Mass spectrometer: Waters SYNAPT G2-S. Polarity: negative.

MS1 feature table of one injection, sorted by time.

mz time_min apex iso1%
628.243 3.47 1.3e3 24
244.084 3.47 9.7e2 -
282.135 3.47 9.6e2 -
517.161 3.47 6.0e2 -
200.092 3.47 4.7e2 -
675.093 3.47 4.6e2 -
621.085 3.47 4.3e2 -
520.191 3.47 3.7e2 -
517.098 3.47 3.4e2 -
283.156 3.47 3.0e2 -
377.146 3.48 2.2e3 -
508.224 3.48 1.8e3 21
533.168 3.48 1.4e3 -
319.141 3.48 9.9e2 -
313.072 3.48 9.1e2 -
461.073 3.48 8.6e2 -
245.139 3.48 4.0e2 -
520.186 3.48 3.9e2 -
797.398 3.51 2.8e3 54
485.172 3.51 2.5e3 24
248.096 3.51 1.5e3 -
569.061 3.51 1.3e3 -
407.099 3.51 1.2e3 -
471.093 3.51 1.1e3 -
487.129 3.51 8.3e2 -
265.145 3.51 7.4e2 -
627.104 3.51 6.0e2 -
301.165 3.51 5.2e2 -
538.081 3.51 3.8e2 -
289.003 3.51 3.4e2 -
246.993 3.51 3.1e2 -
565.123 3.51 3.0e2 -
433.115 3.53 3.3e3 -
141.092 3.53 2.7e3 -
751.379 3.53 2.2e3 -
327.109 3.53 2.0e3 -
465.106 3.53 1.1e3 -
362.164 3.53 6.7e2 -
207.065 3.53 5.9e2 -
565.032 3.53 5.7e2 -
315.089 3.53 5.0e2 -
531.082 3.53 3.7e2 -
297.171 3.53 3.6e2 -
303.054 3.53 3.2e2 -
256.156 3.53 3.1e2 -
491.123 3.55 1.1e3 -
483.117 3.55 9.6e2 -
261.135 3.55 8.9e2 -
339.194 3.55 5.4e2 -
232.875 3.55 4.1e2 -
348.113 3.55 3.7e2 -
333.155 3.55 3.6e2 -
139.113 3.55 3.6e2 -
318.140 3.55 3.2e2 -
380.176 3.56 2.3e3 21
461.135 3.56 9.9e2 -
404.176 3.56 5.8e2 -
197.082 3.56 5.1e2 -
163.040 3.56 3.7e2 -
323.007 3.56 3.6e2 -
321.156 3.58 2.7e3 -
545.063 3.58 1.4e3 -
361.151 3.58 7.8e2 -
258.135 3.58 7.0e2 -
421.162 3.58 6.8e2 -
389.147 3.58 6.6e2 -
397.079 3.58 5.5e2 -
381.160 3.58 4.5e2 -
171.103 3.58 3.6e2 -
559.145 3.58 3.3e2 -
142.066 3.58 3.2e2 -
242.140 3.60 4.0e3 -
567.043 3.60 9.9e2 -
417.213 3.60 9.4e2 34
309.147 3.60 9.4e2 -
231.124 3.60 9.3e2 -
469.079 3.60 8.6e2 -
652.164 3.60 5.1e2 -
375.166 3.60 4.0e2 -
461.111 3.61 6.3e2 -
505.138 3.61 4.7e2 -
559.152 3.61 4.4e2 -
431.099 3.61 4.1e2 -
392.181 3.61 3.7e2 -
593.190 3.63 5.0e3 29
413.146 3.63 1.8e3 23
348.150 3.63 1.8e3 22
371.173 3.63 1.6e3 -
359.136 3.63 1.4e3 -
445.043 3.63 9.2e2 -
489.069 3.63 8.5e2 -
691.158 3.63 7.5e2 -
137.025 3.63 5.8e2 -
461.076 3.63 5.4e2 -
441.178 3.63 3.6e2 -
273.170 3.63 3.4e2 -
324.157 3.65 5.1e3 -
239.129 3.65 3.3e3 -
383.172 3.65 2.9e3 26
193.035 3.65 1.3e3 -
401.091 3.65 9.9e2 -
363.076 3.65 7.1e2 -
271.155 3.65 7.0e2 -
399.129 3.65 5.6e2 -
247.839 3.65 5.5e2 -
323.060 3.65 4.2e2 -
266.107 3.65 3.8e2 -
558.136 3.65 3.6e2 -
264.124 3.65 3.1e2 -
210.077 3.67 4.3e3 -
336.150 3.67 3.2e3 17
184.098 3.67 2.6e3 13
344.118 3.67 1.5e3 -
345.120 3.67 6.2e2 -
304.047 3.67 6.1e2 -
194.083 3.67 5.9e2 -
322.014 3.67 5.9e2 -
447.129 3.67 5.2e2 -
171.139 3.67 4.6e2 -
343.139 3.67 4.2e2 -
155.019 3.67 3.4e2 -
252.087 3.67 3.2e2 -
264.985 3.67 3.0e2 -
449.110 3.69 3.2e3 25
445.079 3.69 2.5e3 -
240.125 3.69 2.1e3 -
625.143 3.69 2.0e3 32
345.157 3.69 1.4e3 -
273.077 3.69 1.1e3 -
547.079 3.69 1.1e3 -
723.111 3.69 8.5e2 -
543.047 3.69 7.4e2 -
198.113 3.69 5.2e2 -
422.151 3.69 5.2e2 -
479.157 3.69 4.4e2 -
338.112 3.69 3.1e2 -
175.025 3.71 4.8e3 7
439.102 3.71 3.1e3 -
636.178 3.71 1.7e3 -
346.133 3.71 1.1e3 -
273.042 3.71 9.9e2 -
291.091 3.71 9.1e2 -
857.231 3.73 4.5e3 -
113.024 3.73 2.7e3 -
175.097 3.73 2.3e3 -
553.044 3.73 2.0e3 -
267.123 3.73 8.3e2 -
569.005 3.73 3.6e2 -
258.099 3.73 3.2e2 -
307.134 3.75 2.0e3 23
645.180 3.75 1.4e3 -
399.167 3.75 1.2e3 25
622.194 3.75 1.2e3 -
435.224 3.75 9.5e2 -
675.109 3.75 4.8e2 -
660.148 3.75 3.9e2 -
449.203 3.75 3.4e2 -
547.172 3.75 3.0e2 -
665.283 3.76 1.2e3 -
594.295 3.76 5.4e2 -
439.164 3.76 3.5e2 -
213.112 3.76 3.4e2 -
117.070 3.78 4.7e3 -
321.011 3.78 3.5e3 -
658.181 3.78 2.4e3 38
462.053 3.78 2.4e3 43
303.992 3.78 2.3e3 -
409.142 3.78 1.9e3 -
551.073 3.78 1.7e3 32
258.992 3.78 1.2e3 -
668.134 3.78 1.1e3 -
667.128 3.78 1.1e3 -
253.018 3.78 1.1e3 -
319.140 3.78 9.8e2 -
207.012 3.78 9.3e2 -
339.990 3.78 8.8e2 -
879.221 3.78 8.4e2 -
259.029 3.78 7.7e2 -
443.195 3.78 6.6e2 -
415.198 3.78 6.5e2 -
473.073 3.78 4.7e2 -
464.069 3.78 4.6e2 -
179.071 3.78 4.3e2 -
395.138 3.78 3.6e2 -
444.194 3.78 3.5e2 -
545.058 3.80 4.4e3 22
674.154 3.80 1.4e3 -
405.179 3.80 8.0e2 -
131.050 3.80 8.0e2 -
248.990 3.80 5.3e2 -
241.145 3.80 4.8e2 -
226.031 3.80 4.6e2 -
895.194 3.80 4.4e2 -
293.016 3.80 4.0e2 -
411.166 3.80 3.9e2 -
189.128 3.80 3.7e2 -
223.100 3.80 3.6e2 -
429.178 3.80 3.4e2 -
583.016 3.80 3.3e2 -
555.118 3.80 3.3e2 -
333.156 3.80 3.2e2 -
271.062 3.81 2.5e3 19
193.035 3.81 2.2e3 -
351.018 3.81 1.7e3 16
567.044 3.81 1.6e3 17
477.142 3.81 1.5e3 -
379.214 3.83 4.1e3 25
644.177 3.83 3.8e3 -
547.148 3.83 1.8e3 27
865.221 3.83 1.7e3 38
425.147 3.83 1.4e3 -
227.129 3.83 5.2e2 -
303.137 3.83 5.1e2 -
269.140 3.83 4.5e2 -
155.024 3.83 3.7e2 -
489.142 3.83 3.3e2 -
393.071 3.83 3.1e2 -
242.140 3.85 3.6e3 15
241.087 3.85 2.0e3 -
435.131 3.85 1.3e3 16
971.166 3.85 1.1e3 -
417.208 3.85 8.3e2 -
315.103 3.85 4.1e2 -
176.029 3.85 4.0e2 -
535.112 3.85 3.8e2 -
417.879 3.85 3.0e2 -
439.102 3.88 3.8e3 26
380.176 3.88 3.6e3 24
485.108 3.88 2.6e3 29
553.044 3.88 2.2e3 30
873.205 3.88 1.9e3 -
807.348 3.88 1.4e3 -
517.047 3.88 1.3e3 -
501.074 3.88 1.1e3 -
657.021 3.88 9.9e2 18
568.001 3.88 8.2e2 59
399.110 3.88 8.0e2 -
993.156 3.88 6.3e2 -
135.045 3.88 4.9e2 -
121.029 3.88 4.3e2 -
516.037 3.88 4.2e2 -
436.129 3.88 4.1e2 -
103.002 3.88 3.1e2 -
119.050 3.88 3.1e2 -
531.083 3.89 2.5e3 -
801.302 3.89 9.9e2 -
526.235 3.89 6.0e2 -
455.096 3.89 4.7e2 -
549.257 3.89 4.3e2 -
559.049 3.89 3.6e2 -
256.155 3.91 3.8e3 16
387.204 3.91 3.4e3 24
186.113 3.91 3.0e3 -
447.130 3.91 2.9e3 -
245.139 3.91 1.9e3 -
294.138 3.91 8.3e2 -
359.171 3.91 4.6e2 -
545.095 3.91 3.3e2 -
193.035 3.93 2.7e3 -
449.146 3.93 1.9e3 -
353.034 3.93 1.7e3 -
349.151 3.93 1.0e3 -
287.150 3.93 8.8e2 -
481.139 3.93 7.5e2 -
547.114 3.93 4.9e2 -
587.237 3.93 3.9e2 -
352.825 3.93 3.7e2 -
521.134 3.93 3.6e2 -
374.091 3.95 3.1e3 19
285.182 3.95 2.5e3 -
447.094 3.95 2.2e3 -
399.167 3.95 1.4e3 -
403.198 3.95 1.1e3 21
536.183 3.95 9.9e2 -
322.128 3.95 9.8e2 -
637.143 3.95 9.7e2 -
330.842 3.95 7.6e2 -
375.110 3.95 5.9e2 -
359.126 3.95 4.1e2 -
201.113 3.95 3.5e2 -
268.120 3.95 3.5e2 -
557.132 3.95 3.3e2 -
336.859 3.96 4.5e2 -
311.025 3.96 3.2e2 -
573.091 3.96 3.0e2 -
109.029 3.98 2.4e3 -
603.069 3.98 1.7e3 33
251.129 3.98 1.6e3 -
347.135 3.98 1.2e3 -
329.067 3.98 9.3e2 -
199.097 3.98 8.0e2 -
387.131 3.98 6.3e2 -
491.120 3.98 4.8e2 -
278.880 3.98 4.6e2 -
625.052 3.98 4.0e2 -
354.036 3.98 3.5e2 -
282.135 4.00 3.1e3 14
591.174 4.00 2.0e3 43
411.080 4.00 8.5e2 -
247.155 4.00 5.9e2 -
273.134 4.00 5.1e2 -
174.955 4.00 4.4e2 -
315.193 4.00 4.4e2 -
503.120 4.02 4.9e3 25
418.210 4.02 2.6e3 -
347.172 4.02 1.6e3 -
475.090 4.02 1.4e3 33
457.115 4.02 1.1e3 -
349.188 4.02 8.2e2 -
446.205 4.02 5.6e2 -
417.216 4.02 5.4e2 -
270.134 4.02 5.2e2 -
391.199 4.02 3.1e2 -
256.155 4.03 3.4e3 -
180.912 4.03 8.9e2 -
215.129 4.03 8.2e2 -
593.189 4.03 7.8e2 -
286.166 4.03 3.8e2 -
409.224 4.03 3.3e2 -
152.918 4.03 3.0e2 -
465.199 4.06 3.6e3 22
216.910 4.06 2.5e3 -
361.188 4.06 2.1e3 -
167.071 4.06 1.6e3 -
266.139 4.06 5.8e2 -
287.186 4.06 5.2e2 -
240.123 4.06 4.7e2 -
316.124 4.06 4.1e2 -
235.941 4.06 3.0e2 -
447.131 4.08 4.6e3 28
323.013 4.08 2.4e3 -
307.047 4.08 2.1e3 -
373.151 4.08 2.1e3 13
135.008 4.08 1.9e3 15
329.029 4.08 1.2e3 -
225.054 4.08 1.1e3 -
413.149 4.08 9.9e2 -
143.108 4.08 8.4e2 -
338.036 4.08 7.0e2 -
351.012 4.08 6.5e2 -
442.963 4.08 4.4e2 -
316.121 4.08 3.8e2 -
306.139 4.08 3.4e2 -
273.985 4.08 3.3e2 -
170.082 4.10 3.5e3 -
169.087 4.10 2.4e3 -
461.110 4.10 1.2e3 -
218.085 4.10 1.0e3 -
319.140 4.10 9.2e2 -
271.051 4.10 8.5e2 -
337.977 4.10 8.0e2 -
344.995 4.10 6.3e2 -
577.158 4.10 6.1e2 -
110.032 4.10 3.2e2 -
255.160 4.10 3.2e2 -
287.023 4.10 3.0e2 -
195.114 4.11 4.2e3 -
321.156 4.11 2.2e3 -
242.140 4.11 2.1e3 20
683.259 4.11 1.9e3 -
175.024 4.11 1.5e3 -
357.074 4.11 1.4e3 -
551.213 4.11 1.1e3 -
260.990 4.11 7.4e2 -
427.198 4.11 7.2e2 32
123.081 4.11 7.0e2 -
477.047 4.11 6.4e2 -
439.093 4.11 6.1e2 -
385.150 4.11 5.3e2 -
581.023 4.11 4.6e2 -
441.051 4.11 3.8e2 -
401.182 4.13 2.4e3 28
185.118 4.13 1.9e3 14
113.024 4.13 1.4e3 -
363.107 4.13 1.1e3 -
507.152 4.13 8.5e2 -
165.092 4.13 7.9e2 -
605.119 4.13 7.7e2 -
425.184 4.13 7.6e2 -
551.274 4.13 6.7e2 -
607.132 4.13 5.5e2 -
259.154 4.13 4.8e2 -
409.114 4.13 4.7e2 -
471.189 4.13 4.6e2 -
280.120 4.13 3.2e2 -
311.114 4.15 2.4e3 22
583.135 4.15 1.3e3 25
347.135 4.15 1.2e3 23
399.168 4.15 7.3e2 -
477.104 4.15 7.3e2 -
332.083 4.15 4.9e2 -
415.198 4.15 4.2e2 -
857.181 4.15 4.0e2 36
404.177 4.15 3.0e2 -
449.110 4.16 2.7e3 26
184.098 4.16 2.2e3 -
196.097 4.16 1.1e3 -
241.109 4.16 3.8e2 -
365.198 4.16 3.5e2 -
418.210 4.18 2.2e3 15
